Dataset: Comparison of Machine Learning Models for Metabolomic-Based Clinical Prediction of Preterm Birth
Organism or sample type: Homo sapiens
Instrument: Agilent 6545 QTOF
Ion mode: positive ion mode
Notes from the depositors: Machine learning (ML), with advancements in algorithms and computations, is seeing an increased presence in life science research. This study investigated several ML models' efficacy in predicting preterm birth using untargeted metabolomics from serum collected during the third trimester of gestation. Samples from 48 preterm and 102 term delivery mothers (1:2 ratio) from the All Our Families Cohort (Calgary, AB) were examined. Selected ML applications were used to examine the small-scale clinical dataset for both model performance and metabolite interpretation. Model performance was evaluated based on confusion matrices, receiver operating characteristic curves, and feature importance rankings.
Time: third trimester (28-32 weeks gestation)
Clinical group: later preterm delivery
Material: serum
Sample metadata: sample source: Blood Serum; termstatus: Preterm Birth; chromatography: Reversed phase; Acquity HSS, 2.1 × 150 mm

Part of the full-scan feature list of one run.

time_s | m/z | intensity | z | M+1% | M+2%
287 | 838.479 | 1.0e3 | - | - | -
287 | 861.996 | 6.2e2 | - | - | -
288 | 179.068 | 1.7e3 | - | - | -
288 | 391.192 | 1.5e3 | - | - | -
288 | 839.983 | 1.3e3 | 2 | 61 | -
288 | 642.871 | 7.7e2 | - | - | -
288 | 685.102 | 2.3e3 | 2 | 46 | -
288 | 666.270 | 2.0e3 | 2 | 52 | -
288 | 684.852 | 1.7e3 | 2 | 104 | -
288 | 655.279 | 1.5e3 | 2 | 77 | -
288 | 211.143 | 1.3e3 | - | - | -
288 | 886.011 | 1.2e3 | - | - | -
288 | 831.479 | 1.1e3 | - | - | -
288 | 656.136 | 8.4e2 | - | - | -
288 | 449.838 | 8.0e2 | 3 | 92 | -
288 | 576.351 | 6.5e2 | - | - | -
289 | 655.535 | 2.5e3 | - | - | -
289 | 655.735 | 2.5e3 | - | - | -
289 | 161.057 | 2.3e3 | - | - | -
289 | 819.166 | 1.4e3 | 2 | 69 | -
289 | 819.417 | 1.4e3 | - | - | -
289 | 655.334 | 1.3e3 | 1 | 35 | -
289 | 122.058 | 1.1e3 | - | - | -
289 | 110.059 | 8.4e2 | - | - | -
289 | 838.977 | 7.4e2 | - | - | -
289 | 565.224 | 2.8e3 | 2 | 59 | -
289 | 576.214 | 2.3e3 | 2 | 56 | -
289 | 584.196 | 1.3e3 | 2 | 56 | -
289 | 895.015 | 1.3e3 | 2 | 107 | -
289 | 389.801 | 1.2e3 | 3 | 54 | -
289 | 260.139 | 6.7e2 | - | - | -
289 | 749.439 | 6.2e2 | - | - | -
289 | 165.088 | 2.4e3 | - | - | -
289 | 580.345 | 1.4e3 | 1 | 41 | -
289 | 429.267 | 6.2e2 | - | - | -
290 | 446.294 | 2.4e3 | 1 | 22 | -
290 | 272.185 | 2.1e3 | - | - | -
290 | 655.935 | 1.6e3 | - | - | -
290 | 249.109 | 1.4e3 | - | - | -
290 | 886.513 | 1.3e3 | 2 | 61 | -
290 | 215.125 | 1.2e3 | - | - | -
290 | 818.915 | 8.8e2 | 1 | 69 | -
290 | 917.527 | 7.3e2 | - | - | -
290 | 475.324 | 2.8e3 | 1 | 22 | -
290 | 613.339 | 2.4e3 | 1 | 28 | -
290 | 191.068 | 1.7e3 | - | - | -
290 | 318.164 | 1.6e3 | 2 | 30 | -
290 | 197.116 | 8.2e2 | - | - | -
290 | 638.382 | 6.9e2 | - | - | -
290 | 180.045 | 6.3e2 | - | - | -
290 | 123.080 | 1.9e3 | - | - | -
290 | 941.544 | 1.3e3 | - | - | -
290 | 894.013 | 1.0e3 | 2 | 84 | -
290 | 233.114 | 6.6e2 | - | - | -
291 | 297.180 | 2.3e3 | 1 | 17 | -
291 | 950.548 | 1.3e3 | 2 | 87 | -
291 | 461.794 | 9.6e2 | - | - | -
291 | 455.261 | 9.3e2 | - | - | -
291 | 643.372 | 7.8e2 | - | - | -
291 | 201.112 | 7.2e2 | - | - | -
291 | 151.075 | 6.4e2 | - | - | -
291 | 788.466 | 2.1e3 | - | - | -
291 | 538.809 | 1.5e3 | - | - | -
291 | 527.817 | 9.6e2 | - | - | -
291 | 472.283 | 9.4e2 | 2 | 77 | -
291 | 949.547 | 8.1e2 | - | - | -
291 | 753.940 | 6.8e2 | - | - | -
291 | 998.082 | 6.7e2 | - | - | -
291 | 973.063 | 6.7e2 | - | - | -
291 | 957.573 | 3.2e3 | - | - | -
291 | 247.055 | 1.2e3 | - | - | -
291 | 698.405 | 8.8e2 | - | - | -
291 | 837.483 | 7.3e2 | - | - | -
291 | 576.691 | 6.7e2 | 3 | 68 | -
292 | 483.275 | 1.3e3 | 2 | 52 | -
292 | 942.046 | 1.1e3 | 2 | 96 | -
292 | 946.561 | 6.4e2 | - | - | -
292 | 207.099 | 2.8e3 | - | - | -
292 | 847.508 | 2.0e3 | - | - | -
292 | 461.293 | 1.8e3 | - | - | -
292 | 860.512 | 7.3e2 | - | - | -
292 | 229.104 | 4.3e3 | 1 | 11 | -
292 | 893.018 | 6.3e2 | - | - | -
293 | 902.523 | 6.8e2 | - | - | -
293 | 372.224 | 1.3e3 | - | - | -
293 | 809.474 | 7.9e2 | 2 | 86 | -
293 | 352.164 | 3.2e3 | 1 | 16 | -
293 | 181.084 | 2.1e3 | - | - | -
293 | 649.877 | 1.7e3 | - | - | -
293 | 958.575 | 1.6e3 | - | - | -
293 | 948.551 | 6.7e2 | 2 | 78 | -
294 | 153.054 | 1.8e3 | - | - | -
294 | 317.156 | 1.6e3 | - | - | -
294 | 754.439 | 7.1e2 | 1 | 41 | -
294 | 594.344 | 1.8e3 | - | - | -
294 | 140.107 | 1.3e3 | - | - | -
294 | 162.089 | 7.5e2 | - | - | -
294 | 703.413 | 1.4e3 | 1 | 49 | -
294 | 997.078 | 8.5e2 | 2 | 137 | -
294 | 167.107 | 7.5e2 | - | - | -
294 | 865.006 | 6.5e2 | - | - | -
295 | 539.314 | 1.2e3 | - | - | -
295 | 627.894 | 9.7e2 | 2 | 79 | -
295 | 900.530 | 9.7e2 | - | - | -
295 | 233.078 | 2.3e3 | 1 | 14 | -
295 | 483.288 | 1.3e3 | - | - | -
295 | 516.826 | 1.4e3 | 2 | 72 | -
295 | 182.088 | 6.9e2 | - | - | -
295 | 268.151 | 6.2e2 | - | - | -
296 | 243.120 | 4.2e3 | 1 | 10 | -
296 | 899.533 | 1.4e3 | - | - | -
296 | 221.078 | 1.4e3 | - | - | -
296 | 695.416 | 6.4e2 | - | - | -
296 | 199.094 | 4.2e3 | - | - | -
296 | 340.177 | 1.8e3 | 2 | 26 | -
296 | 572.862 | 8.7e2 | 2 | 47 | -
296 | 657.368 | 1.1e3 | 1 | 39 | -
296 | 865.507 | 7.1e2 | - | - | -
297 | 650.382 | 1.4e3 | - | - | -
297 | 329.155 | 1.3e3 | - | - | -
297 | 435.218 | 9.2e2 | - | - | -
297 | 583.351 | 8.5e2 | 2 | 69 | -
297 | 636.372 | 8.5e2 | - | - | -
297 | 178.086 | 8.1e2 | - | - | -
297 | 217.154 | 6.9e2 | - | - | -
297 | 594.844 | 1.1e3 | - | - | -
297 | 638.885 | 6.7e2 | - | - | -
297 | 712.419 | 6.7e2 | - | - | -
297 | 109.064 | 2.5e3 | - | - | -
297 | 288.033 | 2.0e3 | - | - | -
298 | 169.086 | 1.8e3 | - | - | -
298 | 490.320 | 1.0e3 | - | - | -
298 | 124.534 | 9.3e2 | - | - | -
298 | 572.360 | 1.2e3 | - | - | -
298 | 359.166 | 9.3e2 | - | - | -
298 | 920.540 | 7.6e2 | 2 | 88 | -
298 | 183.101 | 7.1e2 | - | - | -
298 | 238.143 | 6.5e2 | - | - | -
298 | 279.181 | 3.2e3 | 1 | 17 | -
298 | 265.104 | 1.1e3 | - | - | -
298 | 414.201 | 9.6e2 | - | - | -
298 | 566.330 | 8.2e2 | - | - | -
298 | 210.110 | 7.0e2 | - | - | -
299 | 140.094 | 2.6e3 | - | - | -
299 | 705.912 | 1.5e3 | - | - | -
299 | 802.480 | 7.3e2 | - | - | -
299 | 465.265 | 2.9e3 | 1 | 20 | -
299 | 165.088 | 2.4e3 | 1 | 12 | -
300 | 761.449 | 1.8e3 | 2 | 47 | -
300 | 814.482 | 1.1e3 | - | - | -
300 | 196.094 | 1.0e3 | - | - | -
300 | 281.099 | 9.2e2 | - | - | -
300 | 683.426 | 8.4e2 | 2 | 75 | -
300 | 747.440 | 7.5e2 | - | - | -
300 | 639.385 | 6.4e2 | - | - | -
300 | 271.114 | 2.3e3 | - | - | -
300 | 705.413 | 1.8e3 | 1 | 47 | -
300 | 694.417 | 6.8e2 | - | - | -
301 | 213.110 | 9.0e2 | - | - | -
301 | 323.122 | 6.7e2 | - | - | -
301 | 816.481 | 2.1e3 | 1 | 46 | -
301 | 175.073 | 1.1e3 | - | - | -
301 | 109.101 | 3.2e3 | - | - | -
301 | 105.033 | 1.6e3 | - | - | -
301 | 362.189 | 1.5e3 | 2 | 32 | -
301 | 760.945 | 1.5e3 | - | - | -
301 | 691.413 | 9.8e2 | 1 | 66 | -
301 | 372.225 | 9.7e2 | - | - | -
301 | 131.001 | 7.0e2 | - | - | -
301 | 204.103 | 6.2e2 | - | - | -
302 | 219.062 | 1.2e3 | - | - | -
302 | 701.394 | 7.6e2 | - | - | -
302 | 925.548 | 6.8e2 | - | - | -
302 | 768.454 | 6.3e2 | - | - | -
302 | 872.013 | 1.6e3 | 2 | 111 | -
302 | 153.091 | 2.0e3 | - | - | -
302 | 928.550 | 1.1e3 | - | - | -
302 | 125.541 | 1.1e3 | - | - | -
303 | 235.094 | 3.7e3 | 1 | 9 | -
303 | 816.980 | 1.6e3 | - | - | -
303 | 171.101 | 1.0e3 | - | - | -
303 | 257.099 | 1.7e3 | - | - | -
303 | 361.182 | 1.6e3 | - | - | -
303 | 215.127 | 1.4e3 | - | - | -
303 | 114.091 | 1.3e3 | - | - | -
303 | 873.015 | 9.6e2 | 2 | 64 | -
303 | 858.507 | 6.8e2 | - | - | -
304 | 247.093 | 2.6e3 | 1 | 15 | -
304 | 219.099 | 2.3e3 | 1 | 15 | -
304 | 823.486 | 6.7e2 | 1 | 80 | -
304 | 927.548 | 1.8e3 | - | - | -
305 | 539.303 | 4.0e3 | 1 | 19 | -
305 | 221.114 | 4.6e3 | 1 | 12 | -
305 | 241.104 | 2.8e3 | 1 | 14 | -
305 | 934.553 | 8.3e2 | 2 | 79 | -
305 | 879.521 | 7.3e2 | - | - | -
305 | 479.244 | 6.4e2 | - | - | -
306 | 177.088 | 1.8e3 | - | - | -
306 | 928.049 | 1.7e3 | - | - | -
306 | 279.083 | 9.0e2 | - | - | -
306 | 317.155 | 7.1e2 | - | - | -
306 | 145.070 | 1.9e3 | - | - | -
306 | 335.136 | 2.1e3 | 1 | 14 | -
306 | 509.291 | 1.5e3 | 1 | 29 | -
306 | 983.081 | 1.3e3 | 2 | 138 | -
306 | 199.130 | 6.9e2 | - | - | -
306 | 984.583 | 6.8e2 | - | - | -
307 | 251.185 | 3.6e3 | 1 | 13 | -
307 | 124.557 | 8.6e2 | - | - | -
307 | 189.089 | 2.3e3 | - | - | -
307 | 384.203 | 1.1e3 | 2 | 38 | -
308 | 239.089 | 3.5e3 | 1 | 10 | -
308 | 287.146 | 1.4e3 | - | - | -
308 | 125.096 | 7.6e2 | - | - | -
308 | 232.985 | 1.0e3 | - | - | -
309 | 483.292 | 1.0e3 | - | - | -
309 | 594.360 | 7.9e2 | 1 | 39 | -
309 | 300.216 | 1.0e3 | - | - | -
310 | 109.101 | 1.4e3 | - | - | -
310 | 990.588 | 7.0e2 | 2 | 66 | -
310 | 251.088 | 1.2e3 | - | - | -
310 | 157.133 | 8.7e2 | - | - | -
311 | 269.099 | 3.7e3 | 1 | 13 | -
311 | 291.111 | 2.0e3 | - | - | -
311 | 249.109 | 1.6e3 | - | - | -
311 | 583.328 | 1.3e3 | 1 | 29 | -
311 | 406.215 | 1.3e3 | 2 | 32 | -
311 | 256.165 | 8.9e2 | - | - | -
312 | 150.091 | 1.1e3 | - | - | -
312 | 240.121 | 7.8e2 | - | - | -
312 | 131.085 | 7.7e2 | - | - | -
312 | 164.104 | 1.1e3 | - | - | -
313 | 123.057 | 1.1e3 | - | - | -
313 | 212.062 | 7.8e2 | - | - | -
313 | 267.156 | 7.1e2 | - | - | -
313 | 190.080 | 3.0e3 | 1 | 12 | -
313 | 210.065 | 2.9e3 | - | - | -
313 | 405.208 | 1.5e3 | - | - | -
313 | 317.192 | 3.4e3 | 1 | 15 | -
313 | 135.044 | 1.6e3 | - | - | -
313 | 263.125 | 1.2e3 | - | - | -
313 | 553.318 | 9.4e2 | - | - | -
313 | 107.513 | 8.4e2 | - | - | -
314 | 207.099 | 3.4e3 | - | - | -
314 | 194.117 | 1.1e3 | - | - | -
315 | 491.490 | 8.5e2 | 3 | 82 | -
315 | 732.758 | 6.2e2 | - | - | -
315 | 728.749 | 1.7e3 | 2 | 79 | -
315 | 725.743 | 1.4e3 | 2 | 67 | -
315 | 207.158 | 1.3e3 | - | - | -
315 | 736.732 | 8.0e2 | - | - | -
315 | 266.174 | 7.1e2 | - | - | -
316 | 283.114 | 3.2e3 | 1 | 12 | -
316 | 731.757 | 1.5e3 | 2 | 70 | -
316 | 135.080 | 9.0e2 | - | - | -
316 | 316.172 | 8.7e2 | - | - | -
316 | 243.120 | 1.1e3 | - | - | -
317 | 428.229 | 7.5e2 | 2 | 36 | -
317 | 739.739 | 7.2e2 | - | - | -
317 | 297.129 | 1.2e3 | - | - | -
317 | 386.240 | 9.3e2 | - | - | -
318 | 231.158 | 3.5e3 | 1 | 12 | -
318 | 206.115 | 1.2e3 | - | - | -
318 | 144.062 | 9.4e2 | - | - | -
318 | 343.171 | 3.1e3 | 1 | 15 | -
318 | 497.308 | 7.2e2 | - | - | -
318 | 139.112 | 6.4e2 | - | - | -
319 | 208.130 | 1.8e3 | - | - | -
319 | 295.151 | 1.7e3 | - | - | -
319 | 184.206 | 9.4e2 | - | - | -
319 | 329.156 | 6.4e2 | - | - | -
320 | 288.126 | 6.5e2 | - | - | -
320 | 186.149 | 8.9e2 | - | - | -
320 | 327.176 | 6.8e2 | - | - | -
321 | 321.130 | 3.6e3 | - | - | -
321 | 223.093 | 2.7e3 | 1 | 15 | -
321 | 267.156 | 1.6e3 | 1 | 20 | -
321 | 480.284 | 1.0e3 | - | - | -
321 | 450.241 | 9.3e2 | 2 | 42 | -
321 | 231.022 | 2.7e3 | - | - | -
321 | 245.114 | 1.6e3 | - | - | -
321 | 449.234 | 1.4e3 | - | - | -
321 | 200.128 | 6.7e2 | - | - | -
322 | 221.114 | 5.0e3 | 1 | 10 | -
322 | 362.222 | 1.3e3 | - | - | -
322 | 325.125 | 3.6e3 | 1 | 15 | -
323 | 163.073 | 1.0e3 | - | - | -
323 | 293.135 | 1.0e3 | - | - | -
323 | 171.101 | 1.1e3 | - | - | -
323 | 275.088 | 6.2e2 | - | - | -
324 | 209.048 | 1.5e3 | - | - | -
324 | 125.096 | 9.1e2 | - | - | -
324 | 218.211 | 4.1e3 | 1 | 15 | -
324 | 153.091 | 1.6e3 | - | - | -
324 | 167.038 | 7.7e2 | - | - | -
324 | 472.255 | 6.9e2 | 2 | 49 | -
324 | 215.065 | 3.0e3 | - | - | -
324 | 207.099 | 2.5e3 | - | - | -
324 | 197.117 | 1.4e3 | - | - | -
324 | 277.140 | 8.8e2 | - | - | -
325 | 125.541 | 1.8e3 | - | - | -
325 | 272.185 | 1.3e3 | - | - | -
325 | 213.120 | 7.6e2 | - | - | -
325 | 392.253 | 1.2e3 | - | - | -
325 | 331.171 | 8.4e2 | - | - | -
325 | 630.740 | 7.7e2 | 2 | 53 | -
326 | 638.723 | 1.4e3 | 2 | 58 | -
326 | 619.750 | 1.3e3 | 2 | 67 | -
326 | 523.307 | 3.2e3 | 1 | 22 | -
327 | 247.086 | 1.9e3 | - | - | -
327 | 209.114 | 1.5e3 | - | - | -
327 | 101.043 | 1.3e3 | - | - | -
327 | 121.557 | 7.3e2 | - | - | -
327 | 221.078 | 2.0e3 | - | - | -
327 | 373.182 | 1.4e3 | - | - | -
327 | 283.114 | 1.1e3 | - | - | -
327 | 107.070 | 1.0e3 | - | - | -
327 | 145.017 | 8.9e2 | - | - | -
328 | 425.299 | 2.9e3 | 1 | 20 | -
328 | 494.267 | 8.7e2 | 2 | 37 | -
328 | 359.007 | 8.4e2 | - | - | -
329 | 123.080 | 2.8e3 | - | - | -
329 | 493.260 | 1.1e3 | - | - | -
329 | 223.169 | 7.3e2 | - | - | -
329 | 386.240 | 7.9e2 | - | - | -
329 | 213.049 | 1.1e3 | - | - | -
330 | 287.146 | 3.9e3 | 1 | 12 | -
330 | 343.171 | 2.4e3 | 1 | 16 | -
330 | 279.119 | 1.9e3 | - | - | -
330 | 182.190 | 1.9e3 | - | - | -
330 | 253.104 | 1.2e3 | - | - | -
330 | 273.168 | 2.3e3 | 1 | 14 | -
330 | 134.547 | 1.7e3 | - | - | -
330 | 211.094 | 1.6e3 | - | - | -
331 | 214.143 | 9.3e2 | - | - | -
331 | 139.006 | 7.1e2 | - | - | -
331 | 253.140 | 5.0e3 | 1 | 11 | -
331 | 233.075 | 1.1e3 | - | - | -
331 | 197.078 | 1.0e3 | - | - | -
331 | 227.059 | 1.2e3 | - | - | -
332 | 516.281 | 6.2e2 | - | - | -
332 | 223.093 | 2.5e3 | - | - | -
332 | 567.333 | 2.2e3 | 1 | 23 | -
332 | 215.127 | 8.8e2 | - | - | -
332 | 497.308 | 7.9e2 | - | - | -
332 | 142.976 | 6.4e2 | - | - | -
333 | 299.182 | 7.2e2 | - | - | -
333 | 375.197 | 1.1e3 | - | - | -
333 | 537.286 | 7.1e2 | - | - | -
333 | 291.119 | 6.3e2 | - | - | -
334 | 225.146 | 8.4e2 | - | - | -
334 | 235.154 | 1.2e3 | - | - | -
334 | 90.507 | 1.1e3 | - | - | -
335 | 269.135 | 3.4e3 | 1 | 12 | -
335 | 160.991 | 2.8e3 | - | - | -
335 | 208.035 | 1.3e3 | - | - | -
335 | 538.293 | 8.0e2 | - | - | -
335 | 217.989 | 7.5e2 | - | - | -
335 | 283.151 | 2.3e3 | 1 | 14 | -
335 | 202.017 | 1.8e3 | - | - | -
335 | 159.065 | 8.4e2 | - | - | -
335 | 137.054 | 6.4e2 | - | - | -
335 | 197.114 | 1.9e3 | - | - | -
335 | 239.125 | 1.5e3 | - | - | -
335 | 213.073 | 9.6e2 | - | - | -
336 | 101.060 | 1.3e3 | - | - | -
337 | 321.129 | 1.6e3 | 1 | 22 | -
337 | 208.130 | 8.3e2 | - | - | -
337 | 86.518 | 8.2e2 | - | - | -
337 | 403.228 | 6.9e2 | - | - | -
337 | 245.174 | 1.2e3 | - | - | -
337 | 611.359 | 1.2e3 | - | - | -
337 | 351.110 | 1.1e3 | - | - | -
337 | 345.187 | 8.7e2 | - | - | -
338 | 235.092 | 2.5e3 | 1 | 11 | -
338 | 161.065 | 1.9e3 | - | - | -
338 | 136.056 | 9.2e2 | - | - | -
338 | 156.067 | 6.7e2 | - | - | -
338 | 292.070 | 4.3e3 | 1 | 10 | -
338 | 99.080 | 3.6e3 | - | - | -
338 | 172.028 | 2.7e3 | - | - | -
338 | 465.199 | 2.7e3 | 1 | 18 | -
338 | 188.000 | 2.0e3 | - | - | -
338 | 281.099 | 1.9e3 | - | - | -
338 | 202.113 | 1.6e3 | 2 | 32 | -
338 | 71.085 | 1.4e3 | - | - | -
338 | 482.189 | 1.4e3 | - | - | -
338 | 218.087 | 1.3e3 | - | - | -
338 | 434.158 | 1.0e3 | - | - | -
338 | 223.048 | 9.2e2 | - | - | -
338 | 209.079 | 7.3e2 | - | - | -
338 | 112.991 | 7.3e2 | - | - | -
338 | 307.151 | 7.2e2 | - | - | -
338 | 217.081 | 3.0e3 | - | - | -
338 | 117.091 | 1.1e3 | - | - | -
338 | 109.101 | 1.0e3 | - | - | -
338 | 296.155 | 8.9e2 | - | - | -
338 | 247.086 | 8.8e2 | - | - | -
338 | 201.096 | 8.5e2 | - | - | -
338 | 212.098 | 7.4e2 | - | - | -
